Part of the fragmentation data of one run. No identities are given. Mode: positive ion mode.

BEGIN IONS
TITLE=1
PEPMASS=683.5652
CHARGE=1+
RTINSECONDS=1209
170.0236 5
172.0320 20
193.0316 7
194.9319 8
210.0291 18
228.1628 6
259.1679 4
276.1690 14
277.1355 11
280.1912 13
292.1380 7
293.2427 5
294.1868 69
296.2040 17
312.2992 6
316.1595 21
354.2945 13
369.3496 5
386.2869 12
607.3995 12
624.6360 16
625.5179 100
END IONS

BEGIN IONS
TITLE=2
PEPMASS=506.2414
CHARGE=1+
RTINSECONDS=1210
166.9446 24
199.0615 20
209.9638 20
267.1251 66
304.1572 20
333.0736 20
351.9133 8
387.0932 23
405.2771 32
419.2213 25
461.8866 30
471.4938 20
488.4403 100
END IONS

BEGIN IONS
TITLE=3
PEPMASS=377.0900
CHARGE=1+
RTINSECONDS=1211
146.9941 1
279.1048 2
321.0125 100
END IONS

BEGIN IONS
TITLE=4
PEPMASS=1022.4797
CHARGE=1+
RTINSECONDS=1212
353.3452 16
588.4789 15
757.7102 21
771.4851 35
772.5210 17
799.6764 14
878.4264 20
885.5300 30
901.8702 15
902.6089 47
934.8225 28
935.5402 77
936.5493 48
937.5159 54
938.3462 17
963.6803 26
964.9785 32
965.8217 27
967.1945 18
976.0153 37
980.8434 21
1004.5371 100
END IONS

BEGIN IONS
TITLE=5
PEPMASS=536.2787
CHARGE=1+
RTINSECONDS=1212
147.0202 7
149.0445 27
167.0549 10
184.0730 20
225.0420 5
244.9968 26
246.0002 14
247.0012 16
281.0503 29
299.0606 43
321.0279 11
322.0312 18
323.0328 20
344.9751 17
359.0282 5
377.0891 12
378.0939 32
379.0958 43
415.0338 5
433.1530 7
434.1562 42
435.1584 100
END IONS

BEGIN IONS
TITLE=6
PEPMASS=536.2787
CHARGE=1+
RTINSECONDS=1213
184.1052 2
281.0678 4
433.1997 8
434.2062 49
435.1882 100
475.3751 1
479.2260 4
480.3167 12
489.5210 1
490.3151 4
491.2469 14
495.1530 1
503.1665 6
518.4890 6
519.2321 20
END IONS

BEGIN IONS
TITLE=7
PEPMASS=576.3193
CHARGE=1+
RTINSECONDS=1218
91.0539 2
95.0853 2
109.1008 1
111.0437 2
119.0852 100
129.0538 2
133.0643 13
135.0798 3
160.0750 1
243.1013 1
263.1269 14
273.1799 2
377.0876 2
433.1515 2
558.4857 1
END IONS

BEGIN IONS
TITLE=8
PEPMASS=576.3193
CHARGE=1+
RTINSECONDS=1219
274.1397 2
307.1793 6
313.3119 5
325.3861 3
382.3735 2
397.2370 11
411.2647 8
419.2981 3
433.2301 5
435.3639 3
442.7309 3
491.1705 4
513.3578 6
514.4457 3
518.5130 2
530.6506 13
531.3084 100
533.3954 4
540.5308 2
557.5197 6
558.4504 21
559.5123 5
END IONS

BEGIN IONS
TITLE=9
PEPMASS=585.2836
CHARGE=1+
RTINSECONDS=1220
126.0090 8
209.1023 8
397.2321 10
398.3943 7
415.4411 8
444.1331 8
469.5755 7
498.3195 7
500.1755 14
503.2862 10
521.4876 30
522.4526 12
525.3019 13
539.4758 37
540.2113 30
541.4380 14
549.4147 18
550.3787 21
555.2936 7
566.7439 40
567.6210 100
568.3873 38
END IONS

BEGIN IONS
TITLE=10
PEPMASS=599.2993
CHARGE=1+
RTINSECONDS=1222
219.1835 37
259.2722 22
313.3044 100
315.2963 5
333.2437 19
341.2140 17
359.1738 10
362.1319 34
371.1076 20
458.4819 20
501.6799 16
519.2604 22
525.7426 9
527.1080 20
554.4433 17
581.3543 89
END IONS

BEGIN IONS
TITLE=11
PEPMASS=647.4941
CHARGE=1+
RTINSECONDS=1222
165.1119 1
184.0728 44
194.1145 4
206.1148 2
207.1176 1
220.1293 1
220.9566 1
280.1511 34
281.1546 19
318.2397 3
319.2429 3
334.2328 2
335.2370 1
350.2291 4
351.2321 3
352.2454 1
353.2477 1
366.2238 4
367.2264 1
476.3727 1
494.3622 1
647.4953 100
END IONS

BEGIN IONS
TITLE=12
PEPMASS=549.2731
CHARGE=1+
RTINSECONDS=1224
90.0292 1
104.1069 43
105.1099 6
113.0587 2
122.0375 2
128.9536 4
147.0037 1
184.0729 100
185.0766 14
186.1631 1
207.9979 9
210.0519 2
310.3660 1
341.3036 2
342.3072 10
376.2599 2
444.2543 3
461.2618 7
462.2665 23
531.3660 4
533.2544 1
549.2665 2
END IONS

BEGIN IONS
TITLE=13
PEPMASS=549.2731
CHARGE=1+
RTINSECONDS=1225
174.2192 5
183.9716 33
185.0709 8
208.0229 10
233.1075 4
282.0835 6
299.1391 4
322.0241 5
377.1840 4
380.1034 4
405.3540 5
443.2799 42
444.2675 39
461.3389 43
462.3505 42
464.1102 4
513.3552 4
530.3834 100
531.3862 100
532.2682 8
END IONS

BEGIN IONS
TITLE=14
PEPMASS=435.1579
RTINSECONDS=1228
154.1284 6
171.1785 12
208.9835 2
210.9500 3
228.9742 3
245.0833 3
245.9554 2
246.9561 6
281.2713 3
300.2152 2
320.8876 14
322.1151 4
322.8855 48
324.8870 12
337.1191 6
377.2000 3
378.0402 22
379.0991 100
400.4234 2
403.2828 2
417.2902 19
418.3583 11
END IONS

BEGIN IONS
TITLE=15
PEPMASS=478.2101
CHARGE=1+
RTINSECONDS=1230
127.0715 17
137.1107 12
141.1409 5
193.0711 10
212.0321 11
220.1604 7
293.3414 5
320.2986 7
341.3187 54
342.3837 40
343.2110 7
375.4410 5
389.2051 10
409.4533 6
415.4221 24
416.4426 14
419.4405 16
420.3681 6
433.3488 100
459.4745 19
460.4540 52
461.4267 15
END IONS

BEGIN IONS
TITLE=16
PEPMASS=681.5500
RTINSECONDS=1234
371.4571 32
397.1128 31
527.4239 38
540.1879 80
558.4719 33
573.5538 36
583.5989 62
594.4810 91
595.2770 42
597.2392 37
599.3221 77
622.5726 100
623.6421 83
637.5077 38
638.5738 80
644.9851 48
647.6000 58
654.6172 37
662.6133 43
663.8890 85
664.5035 39
672.0494 47
END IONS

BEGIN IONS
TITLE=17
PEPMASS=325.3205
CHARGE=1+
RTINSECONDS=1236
83.0905 4
137.1696 7
155.1271 4
169.1093 4
171.1622 5
179.1217 7
183.0835 4
197.1886 11
211.1852 4
217.1970 7
235.2863 14
243.1268 5
249.2190 6
253.1886 100
265.1722 13
267.0872 7
269.2166 19
279.1597 15
290.3231 10
294.1925 4
297.3427 11
307.1892 87
END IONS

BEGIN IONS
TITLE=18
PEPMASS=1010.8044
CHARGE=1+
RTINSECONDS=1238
269.0431 13
282.1831 11
320.2933 13
532.4562 12
653.2454 13
664.6036 20
698.5232 12
853.0990 11
870.6022 24
882.7883 11
914.7858 18
925.6741 49
934.7920 21
952.0629 48
952.9385 53
953.6562 10
967.5071 13
974.7164 11
979.0165 32
980.3228 22
992.6060 100
993.5516 11
END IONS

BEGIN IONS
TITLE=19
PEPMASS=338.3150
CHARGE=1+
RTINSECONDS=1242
122.0845 14
172.0040 25
177.1271 34
186.0529 24
211.9116 97
226.2711 23
228.2841 11
235.0402 13
240.0831 19
240.9075 44
242.1061 46
254.0113 28
265.2184 20
282.1246 100
296.1315 81
322.0991 17
336.2686 72
END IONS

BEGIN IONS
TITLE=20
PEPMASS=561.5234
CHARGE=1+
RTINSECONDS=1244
165.1422 1
237.1943 1
245.2837 6
246.2133 6
247.3115 3
255.1497 1
263.2371 7
264.1833 13
265.2829 5
280.2221 50
281.2186 100
282.2954 46
295.0970 1
364.3888 8
365.3192 16
420.5021 2
425.2882 1
488.1268 1
519.5483 1
529.4825 2
543.4108 10
544.5371 4
END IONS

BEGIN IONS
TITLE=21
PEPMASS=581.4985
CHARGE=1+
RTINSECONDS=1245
302.1349 32
314.2992 36
341.2207 10
359.2019 10
365.1728 19
366.1902 10
387.8587 12
393.3092 12
409.3936 10
422.4361 12
440.4696 47
443.8277 10
455.2601 12
477.2399 10
493.6015 10
507.2650 13
525.2640 29
535.4335 10
545.7084 14
546.7621 12
549.4198 15
563.4294 100
END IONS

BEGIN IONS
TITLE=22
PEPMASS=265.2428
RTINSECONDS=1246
84.0536 5
95.9161 4
105.0090 4
115.1130 2
122.1127 4
123.0516 2
135.1501 3
139.1350 5
140.1053 3
151.1293 8
161.0955 5
162.1675 3
163.1448 2
165.1605 4
176.0870 4
177.1588 7
180.2274 7
182.1217 5
205.2010 6
223.2715 3
245.1700 14
247.2701 100
END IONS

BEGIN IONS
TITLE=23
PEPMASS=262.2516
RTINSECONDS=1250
67.0812 7
81.1066 7
109.1258 12
120.9892 5
123.1341 11
135.1043 8
137.0838 9
147.1904 4
163.0882 9
165.2028 12
189.2310 10
203.1867 9
205.2431 4
219.1646 13
233.0955 6
235.2455 2
245.1850 100
END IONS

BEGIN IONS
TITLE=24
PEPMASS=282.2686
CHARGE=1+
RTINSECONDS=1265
123.1412 1
128.1287 1
151.0435 1
157.1966 1
163.1479 1
166.1839 1
167.1514 1
177.1657 1
180.1928 1
186.1447 1
198.2063 1
223.2256 2
226.2178 1
245.2029 4
246.1675 4
247.1719 39
264.3011 13
265.2219 100
END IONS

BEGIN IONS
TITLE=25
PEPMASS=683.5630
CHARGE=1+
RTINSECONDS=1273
172.0822 9
210.1400 7
277.3282 6
280.2083 4
294.1975 29
296.2845 7
312.1319 4
346.2373 6
354.3040 9
356.4070 5
369.4518 4
418.4124 4
498.3442 7
585.4891 10
596.4614 9
598.1523 5
607.5484 5
623.5625 4
624.5603 9
625.5275 100
638.5331 6
665.5208 9
END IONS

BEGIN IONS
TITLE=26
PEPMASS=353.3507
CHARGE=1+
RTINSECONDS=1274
123.0929 7
165.1094 5
171.0701 8
175.1434 4
179.1607 10
205.0957 6
225.0833 4
245.2113 12
252.9902 3
263.2919 32
265.2236 6
277.2087 4
279.1670 3
281.2281 100
289.2482 4
293.2073 7
299.3264 3
308.2865 10
309.0736 3
317.2668 8
335.2990 71
336.3065 67
END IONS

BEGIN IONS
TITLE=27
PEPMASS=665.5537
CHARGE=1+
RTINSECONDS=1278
184.0988 30
276.1958 14
277.1484 12
278.1634 20
282.1422 16
294.1760 22
296.2580 18
312.2149 15
352.2901 20
393.2074 11
499.0886 16
524.7645 20
527.2118 14
554.4549 12
568.3533 14
571.4820 12
580.3750 26
589.5372 36
607.5364 100
609.3823 17
647.3811 63
648.3625 22
END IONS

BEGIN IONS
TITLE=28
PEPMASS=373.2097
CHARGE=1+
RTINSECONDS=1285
109.1009 1
111.0443 1
120.1016 2
121.1005 1
187.0956 1
233.0859 1
283.2644 1
284.2673 1
287.0064 1
290.1635 1
356.2938 1
373.2109 100
END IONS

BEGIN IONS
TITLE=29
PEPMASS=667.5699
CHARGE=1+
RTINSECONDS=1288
186.1408 9
212.1414 16
276.1526 10
278.0725 9
279.2083 12
280.3377 14
294.2010 30
296.2744 66
298.2748 10
312.3065 16
330.2830 17
354.4373 23
370.3430 12
482.4048 11
509.4202 12
526.5117 39
573.3900 10
591.4734 70
609.5341 100
622.3315 11
624.1675 9
649.4261 54
END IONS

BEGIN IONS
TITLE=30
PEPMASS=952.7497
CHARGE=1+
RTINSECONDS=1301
341.4089 11
464.1535 7
489.2643 7
658.3776 7
668.5212 7
688.4536 8
693.5555 19
767.6709 10
811.6295 9
850.6376 9
865.6807 13
866.3394 7
867.4873 8
892.7352 10
893.5190 51
894.7491 22
908.5116 7
910.3921 12
916.6177 24
920.6576 16
934.6298 100
935.4718 7
END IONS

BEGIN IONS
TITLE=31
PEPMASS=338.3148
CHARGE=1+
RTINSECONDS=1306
101.0464 4
167.0871 4
172.0000 4
177.1273 5
189.2363 4
191.1137 12
211.8842 3
226.1219 10
232.2043 6
240.1057 14
246.2254 7
248.2342 6
263.1291 3
275.1303 11
276.2021 7
277.2490 12
278.2119 6
285.2637 7
296.2987 8
303.3259 31
320.2246 65
321.3445 100
END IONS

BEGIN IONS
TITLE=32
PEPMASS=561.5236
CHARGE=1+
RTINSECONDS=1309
246.2554 8
264.2061 13
280.3065 61
281.2259 100
282.2082 40
295.3586 7
309.3784 11
371.2680 8
375.2695 7
431.4109 9
437.7103 8
441.2113 8
443.2930 8
457.3324 12
463.4884 15
501.3658 24
503.4927 13
517.3043 12
523.4056 18
543.4781 56
544.5196 38
552.8588 11
END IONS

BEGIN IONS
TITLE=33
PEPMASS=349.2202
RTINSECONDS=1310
142.0886 1
144.1014 4
170.0599 10
171.1058 1
205.9811 2
207.1538 4
208.0179 31
209.1755 1
265.2540 4
266.0911 43
289.2972 1
302.3022 1
331.2179 10
332.1714 100
332.9872 3
END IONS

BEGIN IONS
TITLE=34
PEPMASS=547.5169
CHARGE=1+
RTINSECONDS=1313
120.9654 9
133.0857 8
146.9813 100
147.9846 8
168.1724 7
176.1642 19
176.9349 6
207.9971 15
341.3040 55
342.3068 52
432.8885 6
443.2514 15
461.2607 31
488.2787 11
530.4848 7
532.5472 6
545.7388 6
END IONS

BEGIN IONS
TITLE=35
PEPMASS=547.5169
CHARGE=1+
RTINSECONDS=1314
179.0900 5
207.9795 12
263.2158 11
268.2713 31
280.2985 70
283.2728 3
342.3166 3
350.2393 4
390.3490 11
443.3115 54
458.9569 3
461.3194 36
462.2577 5
463.0590 3
487.4062 17
488.3790 100
489.3804 16
502.5232 7
503.5974 5
504.4558 3
529.4908 26
530.3201 40
END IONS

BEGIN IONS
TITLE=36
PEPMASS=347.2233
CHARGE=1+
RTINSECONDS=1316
170.0580 4
171.1179 8
203.9778 2
205.9858 12
207.1135 14
208.1854 1
209.2005 1
230.1181 1
264.1754 9
265.1512 29
285.1731 1
304.2207 1
305.3345 1
330.2846 7
331.1836 100
END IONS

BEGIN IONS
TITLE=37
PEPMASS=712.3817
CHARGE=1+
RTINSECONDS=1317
133.0861 19
135.1178 4
159.8617 4
184.0728 100
213.0753 4
237.8549 4
304.2668 5
341.3030 12
358.3927 5
369.1818 17
550.0512 4
578.1293 4
580.2447 3
598.2643 25
606.6880 4
637.3079 11
654.3301 88
END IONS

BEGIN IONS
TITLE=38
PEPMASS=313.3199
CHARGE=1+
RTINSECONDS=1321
85.0859 9
111.0373 22
129.1211 23
149.1301 17
172.1331 17
183.0017 40
201.2111 9
205.0718 80
209.0659 14
235.1992 10
239.1891 27
241.1800 26
243.2509 9
247.2927 11
253.2570 10
257.2207 31
267.1493 24
268.3283 11
271.0432 11
281.2624 32
295.1666 100
296.2155 43
END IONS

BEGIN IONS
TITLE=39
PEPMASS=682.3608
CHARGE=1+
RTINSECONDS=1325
393.0852 4
525.1793 17
581.2411 100
637.3035 48
END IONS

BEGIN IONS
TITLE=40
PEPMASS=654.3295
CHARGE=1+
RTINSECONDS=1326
369.1937 6
448.1026 1
505.4120 1
542.1861 2
574.4788 1
581.3956 3
598.3030 100
599.2402 2
611.5467 2
637.3377 62
END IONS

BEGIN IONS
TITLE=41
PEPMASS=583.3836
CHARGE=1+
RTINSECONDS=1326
147.1167 4
148.1200 3
219.1736 4
239.0468 3
240.0500 3
241.0517 2
295.1082 1
296.1130 2
297.1148 1
337.0235 14
338.0265 17
339.0278 14
393.0854 11
394.0888 23
395.0910 24
469.1200 2
470.1210 10
471.1231 17
525.1800 2
526.1831 28
527.1857 100
END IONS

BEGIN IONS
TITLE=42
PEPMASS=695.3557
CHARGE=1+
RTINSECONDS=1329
341.3646 26
342.3419 20
375.0891 30
393.1165 30
412.1189 28
425.2542 22
506.3300 23
511.4007 25
537.1538 18
543.5306 22
555.3995 22
596.4841 100
599.4998 38
616.5182 15
638.2109 15
638.8290 34
639.5114 36
659.3911 24
661.6776 29
669.1142 16
678.5075 80
680.3773 19
END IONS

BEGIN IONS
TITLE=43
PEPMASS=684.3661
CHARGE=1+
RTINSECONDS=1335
99.9212 3
103.8807 4
106.8587 4
132.9746 4
188.0228 4
261.2372 4
370.3538 4
382.3996 4
394.0890 6
431.7484 3
447.8447 3
502.9260 4
512.1032 4
525.1685 9
526.1785 22
527.1851 22
552.2218 4
582.2457 33
583.2482 100
638.2982 6
639.3089 26
642.8757 3
END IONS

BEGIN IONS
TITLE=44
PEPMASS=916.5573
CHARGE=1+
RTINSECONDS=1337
91.9846 2
127.8326 2
133.1012 2
147.1162 5
184.0724 7
239.0458 5
270.2637 2
286.7496 2
300.8187 2
308.1742 2
337.0221 24
349.8491 2
393.0844 30
440.3071 2
441.7606 2
469.1115 9
477.8608 2
525.1785 57
581.2408 100
637.3011 5
705.1631 2
903.9405 2
END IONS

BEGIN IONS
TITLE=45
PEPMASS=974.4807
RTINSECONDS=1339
333.2938 41
350.1143 17
506.5292 53
561.2959 16
632.2042 8
637.6151 100
655.3108 9
656.4362 95
677.6553 31
713.5785 24
714.3325 6
715.7958 13
731.6146 14
870.9395 17
917.5309 18
941.8804 88
END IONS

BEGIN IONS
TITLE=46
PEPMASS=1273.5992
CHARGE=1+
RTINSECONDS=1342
469.1870 1
525.2853 17
581.3369 37
583.6228 2
637.3184 100
638.0642 3
638.8300 2
END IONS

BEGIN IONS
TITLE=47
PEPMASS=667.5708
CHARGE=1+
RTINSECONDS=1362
187.0857 13
328.0508 62
368.2610 66
369.2866 22
383.1482 59
400.0293 13
435.1332 22
480.1378 14
526.4745 85
527.3532 63
547.3610 46
548.6596 28
555.0948 19
568.5590 18
575.4707 36
607.1772 22
610.2295 20
611.3105 53
612.2484 41
632.3320 34
639.6646 37
650.5311 100
END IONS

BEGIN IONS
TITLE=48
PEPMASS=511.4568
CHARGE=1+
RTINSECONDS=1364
230.1721 69
267.1687 21
312.3405 32
321.0710 14
341.2844 42
343.2717 40
349.3504 14
353.3098 25
364.0489 18
381.2362 21
384.2874 21
397.3966 17
425.8860 17
429.4697 17
431.2586 15
451.4422 27
453.2509 12
455.1278 23
475.6761 31
479.4924 17
493.2382 100
509.3984 30
END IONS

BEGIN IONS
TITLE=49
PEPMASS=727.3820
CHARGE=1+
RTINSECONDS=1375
90.0176 4
97.8733 4
101.9125 4
148.0187 5
176.0316 5
178.0944 4
184.0728 24
214.1786 4
313.1198 9
316.7241 6
369.1805 39
435.4477 5
525.1654 9
532.5373 6
535.2947 5
557.2011 20
582.2700 5
601.9961 4
613.2676 87
669.3295 100
669.6109 5
704.2770 6
END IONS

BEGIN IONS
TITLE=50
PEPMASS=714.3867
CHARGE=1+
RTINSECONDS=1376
181.0256 4
184.0730 2
245.0931 2
283.1088 5
283.2628 2
313.1194 11
339.1713 2
353.1873 1
369.1818 55
383.1973 2
501.1435 1
557.2057 30
613.2682 100
669.3306 99
END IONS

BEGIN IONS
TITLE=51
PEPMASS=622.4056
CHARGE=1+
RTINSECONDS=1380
184.1522 6
282.3496 6
340.0350 100
341.0819 12
353.0071 17
387.3848 15
428.2058 18
537.1281 15
563.4726 10
565.6261 11
566.3853 38
567.3232 5
580.6252 22
592.2725 14
594.3414 17
604.4642 21
END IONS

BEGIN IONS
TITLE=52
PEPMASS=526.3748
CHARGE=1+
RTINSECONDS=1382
184.0732 14
185.0482 10
186.0758 4
465.4207 1
469.2312 4
470.1545 31
471.2009 1
506.4537 4
508.3914 100
509.4106 2
END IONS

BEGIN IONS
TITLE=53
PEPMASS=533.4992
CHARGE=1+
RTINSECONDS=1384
249.0814 17
255.0017 15
271.1784 39
299.0202 37
307.2835 46
318.0991 27
341.3600 61
342.2031 19
375.1031 30
377.3234 45
391.3017 36
399.6628 35
432.3804 23
465.3758 36
472.4622 27
479.5635 19
488.4855 100
489.5316 38
497.5177 33
506.2125 40
515.4470 45
516.6194 39
END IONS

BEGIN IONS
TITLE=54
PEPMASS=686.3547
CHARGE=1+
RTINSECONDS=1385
203.1434 26
341.1850 13
364.2350 17
373.0208 16
392.4145 21
398.4275 55
402.0656 28
409.2403 28
497.2545 19
501.5216 25
526.4158 23
557.8600 14
573.5534 14
583.2150 14
589.5228 14
601.6360 9
641.2633 15
643.5197 15
644.4733 19
667.4964 40
668.4885 100
669.6411 71
END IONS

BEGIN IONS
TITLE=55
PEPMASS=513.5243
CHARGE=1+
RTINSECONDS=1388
256.2050 51
257.1814 100
258.1964 53
496.4667 2
END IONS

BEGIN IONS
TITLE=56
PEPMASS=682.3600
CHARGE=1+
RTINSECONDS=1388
184.0735 2
337.0242 1
393.0850 4
525.1788 18
581.2408 100
637.3032 45
END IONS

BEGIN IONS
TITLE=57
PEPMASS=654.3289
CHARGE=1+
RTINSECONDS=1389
169.0066 7
290.2109 14
295.1170 19
326.8436 7
341.3065 14
388.2801 23
398.2283 13
448.3132 6
457.3599 11
465.1548 23
505.4185 52
521.4364 7
556.2495 100
567.3112 7
573.5226 16
583.2770 8
593.9592 32
598.3366 10
611.0927 38
626.4988 9
636.5991 64
637.5060 29
END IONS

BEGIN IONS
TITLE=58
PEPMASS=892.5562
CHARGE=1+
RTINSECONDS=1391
120.0903 2
126.8987 2
184.0729 27
256.2625 26
257.2684 6
258.2678 4
280.2744 2
290.2606 3
393.0858 5
475.2008 3
525.1783 21
573.4160 3
581.2405 100
636.2914 14
637.3006 45
661.0311 3
709.4605 9
833.4364 3
849.9058 3
874.8062 3
886.0803 3
END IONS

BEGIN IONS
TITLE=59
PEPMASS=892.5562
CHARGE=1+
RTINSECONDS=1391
524.7280 3
581.3385 2
608.4116 1
636.3877 6
637.3524 100
638.1697 1
638.9664 1
707.6279 2
736.4659 1
751.5514 1
822.0400 1
831.5979 2
833.5966 17
838.7554 1
849.1016 4
849.8027 3
856.6520 1
860.7350 1
874.5763 13
875.4769 2
883.4905 2
END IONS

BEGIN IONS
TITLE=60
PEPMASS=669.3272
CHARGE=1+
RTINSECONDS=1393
181.0255 23
182.0289 4
189.0307 4
227.0462 3
245.0930 8
246.0970 3
283.1087 12
284.1117 6
313.1192 28
314.1224 17
354.1912 2
369.1815 74
370.1848 75
383.1961 2
384.2006 2
501.1433 2
502.1451 3
557.2054 23
558.2080 52
613.2673 27
614.2711 100
669.3272 6
END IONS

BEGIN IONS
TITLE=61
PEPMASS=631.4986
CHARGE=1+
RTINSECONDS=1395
203.0886 36
219.2530 33
245.2639 32
287.2221 35
293.2411 58
318.2266 42
321.2700 47
334.2760 33
335.2109 49
347.2904 75
364.1084 32
404.4464 43
447.3540 28
534.4636 45
546.5030 39
567.5360 28
568.5475 29
571.4296 60
573.1497 79
575.3000 29
589.4233 100
614.0224 70
END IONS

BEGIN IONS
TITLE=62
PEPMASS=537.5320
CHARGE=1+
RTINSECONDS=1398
103.9371 6
109.1004 6
142.9918 6
149.0439 19
167.0555 9
234.2932 6
241.8158 6
256.2624 100
265.2534 9
281.0519 26
282.0500 25
282.1718 6
282.2786 26
299.0610 34
300.0612 29
325.6525 6
345.9777 11
360.0274 12
415.0421 7
416.0364 21
421.6791 6
447.3636 6
END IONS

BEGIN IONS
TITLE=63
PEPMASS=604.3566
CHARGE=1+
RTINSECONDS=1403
265.2921 6
373.1874 2
463.3483 100
464.2459 1
546.4776 1
585.6122 1
586.5432 4
END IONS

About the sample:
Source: Mus musculus
Acquired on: LTQ Orbitrap Velos
Preparation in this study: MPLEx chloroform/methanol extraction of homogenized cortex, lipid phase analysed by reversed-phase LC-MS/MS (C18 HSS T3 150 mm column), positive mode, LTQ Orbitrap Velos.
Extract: MPLEx chloroform/methanol, lipid phase
Material: brain cortex
Treatment: mock (PBS)
Method: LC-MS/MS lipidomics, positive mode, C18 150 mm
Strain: C57BL/6J
Time: 6 days
Dataset: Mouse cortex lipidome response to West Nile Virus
